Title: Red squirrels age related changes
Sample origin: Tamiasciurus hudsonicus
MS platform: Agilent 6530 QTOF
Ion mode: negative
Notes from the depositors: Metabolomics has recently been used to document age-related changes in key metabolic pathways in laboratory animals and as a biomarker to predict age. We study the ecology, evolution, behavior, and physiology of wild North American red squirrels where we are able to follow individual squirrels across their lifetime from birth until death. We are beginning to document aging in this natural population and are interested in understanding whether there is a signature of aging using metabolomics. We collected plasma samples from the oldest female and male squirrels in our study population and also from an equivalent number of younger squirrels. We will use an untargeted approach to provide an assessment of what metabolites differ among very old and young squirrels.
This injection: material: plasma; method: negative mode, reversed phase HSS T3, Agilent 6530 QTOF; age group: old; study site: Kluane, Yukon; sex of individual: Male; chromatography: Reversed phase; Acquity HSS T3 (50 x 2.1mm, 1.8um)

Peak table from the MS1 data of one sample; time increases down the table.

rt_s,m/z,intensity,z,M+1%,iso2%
1516,756.553,1.4e3,1,45,-
1516,888.561,3.8e3,-,-,-
1516,788.580,1.5e3,1,54,-
1516,890.547,1.4e3,1,51,-
1517,171.944,1.3e3,-,-,-
1518,700.529,4.5e3,1,49,16
1518,802.592,3.3e3,1,51,-
1518,886.573,5.0e3,-,-,-
1518,808.564,3.4e3,1,45,59
1518,730.541,1.9e3,1,51,-
1518,901.670,1.5e3,1,57,-
1519,714.544,4.2e3,1,53,17
1519,859.602,1.8e3,-,-,-
1520,362.946,3.3e3,1,26,-
1520,231.931,2.6e3,-,-,-
1520,804.577,2.1e3,1,53,-
1521,814.596,5.5e3,1,57,20
1521,165.895,2.9e3,-,-,-
1521,153.868,2.2e3,-,-,-
1521,882.588,1.6e3,-,-,-
1521,164.923,1.4e3,-,-,-
1522,163.897,7.8e3,-,-,-
1522,119.908,6.1e3,1,15,33
1522,862.578,3.7e3,1,59,-
1522,348.949,1.9e3,-,-,-
1522,136.893,1.9e3,-,-,-
1522,207.924,1.4e3,-,-,-
1522,155.865,1.3e3,-,-,-
1522,794.537,5.2e3,1,52,-
1523,842.537,2.7e3,1,60,-
1523,868.606,2.6e3,1,50,-
1523,841.625,1.6e3,-,-,-
1523,784.514,1.4e3,1,52,60
1523,840.610,1.8e3,-,-,-
1524,780.563,2.7e3,1,43,34
1524,992.581,2.5e3,1,65,30
1525,715.576,4.1e3,1,47,11
1525,675.476,1.9e3,-,-,-
1525,795.589,1.9e3,-,-,-
1525,888.669,1.4e3,1,54,-
1526,925.599,7.3e3,1,42,-
1526,849.578,2.9e3,-,-,-
1526,685.507,2.7e3,1,43,-
1526,833.521,2.6e3,-,-,-
1526,509.288,1.7e3,1,26,-
1526,764.556,1.5e3,1,43,-
1526,134.864,1.4e3,-,-,-
1526,147.927,2.0e3,-,-,-
1527,871.612,3.3e3,1,51,24
1527,942.555,3.1e3,1,60,-
1527,159.948,1.9e3,-,-,-
1527,702.545,6.6e3,1,50,11
1527,793.582,4.6e3,1,45,-
1527,862.559,1.4e3,-,-,-
1527,796.588,1.4e3,-,-,-
1528,636.557,5.8e3,1,46,13
1528,626.529,2.1e3,1,52,56
1528,226.977,1.4e3,-,-,-
1528,792.559,5.7e3,-,-,-
1528,914.570,2.3e3,1,60,-
1528,948.593,2.0e3,1,51,-
1529,838.596,4.7e3,1,57,-
1529,870.586,1.6e3,-,-,-
1529,986.565,1.6e3,-,-,-
1529,136.891,1.4e3,-,-,-
1530,744.428,1.3e3,-,-,-
1531,886.541,2.1e3,-,-,-
1531,850.474,2.0e3,1,58,28
1532,818.534,6.4e3,1,60,23
1532,612.557,2.3e3,1,42,-
1532,936.595,1.3e3,-,-,-
1532,868.608,4.8e3,1,55,28
1532,602.528,1.6e3,1,49,58
1532,936.584,1.4e3,1,46,-
1533,864.607,4.4e3,1,53,-
1533,874.579,3.8e3,1,50,-
1534,339.200,5.8e3,-,-,-
1534,796.561,2.9e3,1,48,38
1534,171.945,1.5e3,-,-,-
1534,814.598,2.7e3,1,49,-
1534,932.587,1.3e3,1,63,-
1535,487.306,1.3e3,-,-,-
1536,155.865,2.0e3,-,-,-
1536,826.479,1.7e3,1,59,-
1536,794.534,7.3e3,1,47,-
1536,930.539,1.8e3,1,58,-
1537,912.592,5.6e3,1,57,-
1537,834.570,4.0e3,1,54,-
1537,862.534,2.7e3,1,48,-
1537,784.506,2.1e3,1,43,44
1537,980.577,2.0e3,1,44,-
1537,902.562,1.8e3,1,53,-
1537,756.556,1.5e3,1,44,-
1537,207.924,1.6e3,-,-,-
1537,340.203,1.5e3,-,-,-
1538,886.562,1.3e3,-,-,-
1539,173.957,5.0e3,-,-,-
1539,153.869,2.9e3,-,-,-
1539,102.943,1.9e3,-,-,-
1539,121.905,2.5e3,-,-,-
